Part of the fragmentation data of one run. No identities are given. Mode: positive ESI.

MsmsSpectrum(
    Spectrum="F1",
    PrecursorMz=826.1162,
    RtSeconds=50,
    x=np.array([622.0289, 188.0698, 623.0311, 205.0973, 203.0518, 206.1006, 189.0722, 644.0127]),
    abundance=np.array([100, 27, 18, 16, 5, 4, 4, 3])
)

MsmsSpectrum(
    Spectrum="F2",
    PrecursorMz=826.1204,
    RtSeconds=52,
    x=np.array([622.0276, 188.0701, 623.0358, 205.0954, 189.0737, 203.0515, 644.0051, 146.0599]),
    abundance=np.array([100, 22, 15, 10, 5, 5, 2, 2])
)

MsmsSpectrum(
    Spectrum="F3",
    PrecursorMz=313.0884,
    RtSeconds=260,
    x=np.array([156.0765, 156.0115, 108.0439, 311.0787, 245.1042, 154.0590, 92.0515, 218.0202, 157.0789, 155.0690, 159.0643, 173.0563, 157.0154, 141.0521, 149.0569, 127.0492, 157.0478, 99.0422, 246.1055, 156.0464, 149.0127]),
    abundance=np.array([100, 50, 33, 21, 14, 12, 10, 7, 7, 6, 6, 5, 5, 4, 4, 4, 4, 3, 3, 3, 3])
)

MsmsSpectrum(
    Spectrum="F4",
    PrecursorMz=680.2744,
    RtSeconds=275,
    x=np.array([460.1766, 460.6755, 461.1768, 463.1873, 515.1692, 464.1832, 177.0523, 248.1274, 533.1427, 461.6886]),
    abundance=np.array([100, 58, 22, 18, 8, 7, 6, 5, 4, 4])
)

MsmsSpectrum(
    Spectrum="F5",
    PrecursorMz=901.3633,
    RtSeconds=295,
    x=np.array([901.3632, 899.3412, 431.3148, 147.0649, 177.0532, 468.6750, 413.3060, 253.1987, 129.0527, 395.2895, 589.2527, 207.0720]),
    abundance=np.array([100, 5, 3, 3, 3, 2, 2, 2, 2, 1, 1, 1])
)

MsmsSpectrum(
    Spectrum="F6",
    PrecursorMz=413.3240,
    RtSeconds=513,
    x=np.array([413.3229, 337.2014]),
    abundance=np.array([100, 11])
)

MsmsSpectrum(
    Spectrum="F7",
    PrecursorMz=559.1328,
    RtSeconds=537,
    x=np.array([559.1331, 301.0597, 299.0634, 223.0652, 225.0615, 300.0672, 357.0719, 358.0660, 355.0699, 285.0109, 224.0584, 356.0726]),
    abundance=np.array([100, 15, 11, 10, 8, 7, 7, 6, 6, 5, 5, 4])
)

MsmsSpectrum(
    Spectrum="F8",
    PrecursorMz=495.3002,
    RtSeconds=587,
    x=np.array([495.3001, 494.5652, 495.5712]),
    abundance=np.array([100, 15, 6])
)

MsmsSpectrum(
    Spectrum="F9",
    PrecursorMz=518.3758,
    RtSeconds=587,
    x=np.array([361.1932, 417.2549, 305.1295, 473.3160, 362.1956, 418.2575, 474.3198, 249.0659, 363.1953, 362.1514, 475.3251, 201.1129, 306.1324, 216.1371, 184.0711]),
    abundance=np.array([100, 47, 30, 22, 21, 15, 8, 5, 3, 3, 3, 3, 3, 2, 2])
)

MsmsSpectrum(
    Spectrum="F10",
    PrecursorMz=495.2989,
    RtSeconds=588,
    x=np.array([495.3001, 270.3184]),
    abundance=np.array([100, 4])
)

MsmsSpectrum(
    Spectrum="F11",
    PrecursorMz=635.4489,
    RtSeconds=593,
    x=np.array([177.0544, 145.0269, 178.0586, 117.0344, 633.4410, 149.0621]),
    abundance=np.array([100, 14, 11, 3, 2, 2])
)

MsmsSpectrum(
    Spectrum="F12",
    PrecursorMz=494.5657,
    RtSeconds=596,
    x=np.array([494.5644, 492.5370]),
    abundance=np.array([100, 4])
)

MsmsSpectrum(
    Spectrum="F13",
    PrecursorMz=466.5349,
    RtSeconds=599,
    x=np.array([466.5345, 242.2855]),
    abundance=np.array([100, 4])
)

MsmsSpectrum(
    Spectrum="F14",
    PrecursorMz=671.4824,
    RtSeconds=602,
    x=np.array([671.4838, 184.0726, 359.0262, 360.0277, 225.0421, 335.2242, 669.4650, 573.4811, 361.0193, 300.0623, 167.0573, 239.0945, 571.4633, 430.0899, 343.0179, 355.0693, 669.9221, 431.0805, 149.0408, 581.3820, 574.4889]),
    abundance=np.array([100, 21, 12, 10, 9, 8, 8, 7, 7, 5, 5, 5, 5, 5, 5, 4, 4, 4, 4, 4, 4])
)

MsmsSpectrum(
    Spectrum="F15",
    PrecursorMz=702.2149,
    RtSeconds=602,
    x=np.array([355.0687, 359.0278, 299.0609, 223.0642, 356.0700, 285.0077, 184.0727, 371.0984, 429.0883, 357.0675, 297.0822, 360.0289, 225.0455, 300.0600, 281.0482, 430.0873, 167.0574, 372.1018, 224.0629, 361.0276, 341.0112, 301.0573, 286.0109, 373.0830, 698.9473, 358.0708, 287.0077, 563.5123]),
    abundance=np.array([100, 50, 47, 43, 30, 26, 25, 19, 17, 16, 15, 15, 14, 14, 13, 13, 11, 11, 10, 10, 9, 8, 8, 7, 7, 6, 6, 6])
)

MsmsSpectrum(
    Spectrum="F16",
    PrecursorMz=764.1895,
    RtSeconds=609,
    x=np.array([184.0727, 764.1907, 185.0785, 409.2651, 761.5941, 621.4902, 761.4822, 164.0069, 496.3274, 762.5891, 467.3027, 619.4672, 505.3370, 760.5901, 389.2568, 563.3716, 679.4663, 554.8730, 536.5034, 175.1317, 117.0928, 120.9661, 496.8318, 627.5277, 575.5034, 313.2776, 438.2882, 525.3589]),
    abundance=np.array([100, 67, 11, 8, 7, 7, 7, 6, 6, 6, 6, 6, 5, 5, 5, 5, 5, 5, 5, 4, 4, 4, 4, 4, 4, 4, 4, 4])
)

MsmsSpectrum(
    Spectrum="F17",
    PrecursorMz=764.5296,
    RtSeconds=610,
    x=np.array([764.5255, 184.0735, 467.3097, 496.3343, 117.0912, 621.4905, 409.2679, 621.4341, 186.1258, 761.5861, 737.5048, 185.0760, 625.5055, 554.3751, 438.2865, 563.3740, 389.2471, 380.2396, 157.1186, 496.8316, 525.3577, 457.2302, 86.0978, 506.3372]),
    abundance=np.array([100, 59, 11, 9, 8, 8, 8, 7, 6, 6, 6, 6, 5, 5, 5, 4, 4, 4, 4, 4, 4, 4, 4, 4])
)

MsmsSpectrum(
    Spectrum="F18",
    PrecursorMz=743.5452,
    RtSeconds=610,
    x=np.array([601.5185, 184.0730, 117.0918, 599.4977, 602.5211, 598.4921, 603.5270, 306.2759, 233.1732, 307.2814, 740.5502, 175.1327, 741.4788, 339.2921, 109.1028, 245.2278, 304.2625, 99.0804, 308.2923, 575.5048, 185.0787, 157.1201, 600.5201]),
    abundance=np.array([100, 99, 31, 29, 26, 11, 10, 10, 9, 8, 8, 7, 6, 6, 5, 5, 5, 5, 5, 5, 5, 4, 4])
)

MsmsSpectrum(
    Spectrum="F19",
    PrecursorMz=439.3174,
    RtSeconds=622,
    x=np.array([173.0194, 439.3192]),
    abundance=np.array([100, 17])
)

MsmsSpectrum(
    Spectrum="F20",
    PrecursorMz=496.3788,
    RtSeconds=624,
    x=np.array([494.5651, 234.1481, 216.1389, 188.1082, 218.1187, 235.1509, 217.1407, 217.1219, 219.1237, 189.1270, 236.1567, 161.0959]),
    abundance=np.array([100, 46, 41, 26, 12, 8, 7, 7, 3, 3, 2, 2])
)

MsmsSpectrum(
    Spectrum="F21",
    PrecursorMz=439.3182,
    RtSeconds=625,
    x=np.array([173.0212, 439.3181, 174.0241, 191.0279]),
    abundance=np.array([100, 17, 10, 6])
)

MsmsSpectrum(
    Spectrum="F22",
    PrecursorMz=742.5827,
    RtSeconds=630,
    x=np.array([299.0610, 359.0278, 167.0555, 239.0935, 225.0418, 415.0347, 300.0606, 262.2542, 355.0689, 149.0448, 281.0496, 301.0582, 344.9765, 360.0273, 184.0732, 221.0827, 285.0099, 429.0846, 740.5707, 341.0144, 147.0642, 263.2605, 544.5056, 416.0353, 361.0280, 601.5175, 503.1077, 282.0498]),
    abundance=np.array([100, 49, 26, 25, 25, 25, 24, 23, 21, 20, 19, 17, 16, 14, 12, 11, 11, 11, 10, 9, 9, 8, 8, 7, 7, 6, 6, 6])
)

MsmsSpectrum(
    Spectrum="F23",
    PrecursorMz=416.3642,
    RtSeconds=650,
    x=np.array([151.0750, 416.3650, 191.1064, 150.0666, 152.0792, 177.0905, 122.0722, 123.0798, 205.1220, 192.1106, 153.0817, 164.0804]),
    abundance=np.array([100, 21, 20, 18, 14, 6, 3, 3, 3, 3, 2, 2])
)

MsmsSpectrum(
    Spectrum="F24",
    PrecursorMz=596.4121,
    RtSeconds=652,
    x=np.array([204.1016, 596.4102, 512.3177, 323.1537, 205.1045, 513.3250, 324.1533, 355.1458, 348.1588, 378.2117, 446.2667, 310.3092, 444.2498, 356.1455, 445.2668, 390.2009, 336.1617, 376.1914, 321.1366, 334.1520, 379.2039, 477.2463, 81.0687, 151.0757, 458.2584]),
    abundance=np.array([100, 45, 34, 25, 12, 11, 10, 8, 8, 7, 7, 6, 6, 5, 5, 5, 4, 4, 4, 4, 4, 4, 4, 3, 3])
)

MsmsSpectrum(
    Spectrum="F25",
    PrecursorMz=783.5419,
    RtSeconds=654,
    x=np.array([184.0728, 783.5383, 438.2872, 409.7711, 737.5009, 496.8339, 157.1238, 185.0732, 467.3071, 505.3414, 525.3528, 554.8752, 554.3724, 409.2615, 117.0919, 679.4500, 496.3369, 99.0796, 563.3815, 612.4083, 380.2395, 438.7919, 525.8510, 186.1242, 215.1478, 233.1723, 468.3064, 448.2905]),
    abundance=np.array([100, 84, 8, 7, 7, 6, 6, 6, 5, 5, 5, 4, 4, 4, 4, 4, 4, 4, 3, 3, 3, 3, 3, 3, 3, 2, 2, 2])
)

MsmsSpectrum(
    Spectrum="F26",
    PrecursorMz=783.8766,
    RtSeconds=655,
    x=np.array([184.0728, 783.8726, 389.2502, 117.0892, 438.2865, 185.0762, 496.8305, 737.5040, 467.3093, 380.2467, 525.3524, 409.2659, 583.3944, 505.3370, 215.1465, 679.4571, 467.8064, 157.1136, 496.3336, 612.4186, 525.8556, 554.3628, 447.2889, 186.1223, 621.4236, 563.3867, 175.1332, 313.1947]),
    abundance=np.array([100, 98, 8, 7, 7, 6, 6, 6, 5, 5, 5, 4, 4, 4, 4, 4, 4, 3, 3, 3, 3, 3, 3, 3, 3, 3, 3, 2])
)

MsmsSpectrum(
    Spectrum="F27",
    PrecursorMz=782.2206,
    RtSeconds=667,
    x=np.array([184.0727, 467.3079, 409.2675, 737.5005, 525.3502, 505.3356, 389.2535, 380.2492, 117.0900, 185.0755, 438.7875, 583.3938, 380.7454, 447.2967, 679.4693, 438.2893, 778.5415, 244.1656, 409.7660, 496.8351, 525.8462, 157.1034, 497.3358, 563.3763, 331.2088, 779.5236, 621.4218, 273.1819]),
    abundance=np.array([100, 24, 17, 15, 15, 13, 13, 12, 12, 12, 11, 11, 10, 10, 9, 9, 9, 8, 8, 8, 8, 8, 8, 7, 7, 7, 7, 7])
)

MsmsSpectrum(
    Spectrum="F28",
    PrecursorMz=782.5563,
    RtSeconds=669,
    x=np.array([184.0736, 380.2416, 525.3478, 438.2887, 496.3293, 185.0755, 389.2527, 447.2882, 641.4258, 554.3754, 157.1050, 467.3140, 438.7960, 779.5520, 737.5028, 117.0898, 115.0765, 409.2619, 554.8762, 782.5579, 467.8023, 563.3750, 778.5790, 371.2424, 496.8299, 526.3600, 679.4546, 612.4122]),
    abundance=np.array([100, 15, 14, 14, 13, 13, 13, 12, 10, 9, 9, 9, 9, 9, 8, 8, 7, 7, 7, 7, 7, 7, 6, 6, 6, 6, 6, 6])
)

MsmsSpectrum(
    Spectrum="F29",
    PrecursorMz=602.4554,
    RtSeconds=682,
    x=np.array([602.4558, 321.1353, 516.3463, 322.1404, 587.4286, 433.2586, 323.1431, 306.2772, 446.2626, 517.3472, 530.3644, 588.4357, 376.1849, 348.1636, 391.2092, 544.3782, 293.1373, 474.2963, 572.4051, 404.2212, 363.1825, 308.1309, 573.4132, 503.3326, 334.1446, 324.1581, 392.2184, 447.2746]),
    abundance=np.array([100, 13, 11, 6, 6, 4, 4, 3, 3, 3, 3, 3, 3, 3, 3, 3, 3, 3, 3, 2, 2, 2, 2, 2, 2, 2, 2, 2])
)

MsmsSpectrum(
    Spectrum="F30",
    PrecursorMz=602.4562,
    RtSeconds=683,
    x=np.array([602.4562, 321.1372, 587.4316, 323.1471, 516.3499, 474.2997, 376.1868, 461.2904, 588.4356, 391.2165, 544.3825, 446.2642, 322.1395, 348.1570, 334.1432, 447.2909, 338.1751, 530.3594, 336.1552, 460.2874, 362.1726, 309.1404, 308.1276, 433.2609, 503.3342, 502.3338, 308.1603, 475.3055]),
    abundance=np.array([100, 11, 7, 6, 5, 4, 4, 4, 4, 4, 4, 4, 3, 3, 3, 3, 3, 3, 2, 2, 2, 2, 2, 2, 2, 2, 2, 2])
)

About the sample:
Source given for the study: food metagenome
MS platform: maXis
Sample: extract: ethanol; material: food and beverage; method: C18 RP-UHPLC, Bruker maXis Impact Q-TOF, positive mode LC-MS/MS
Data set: Global Foodomics dataset 3500
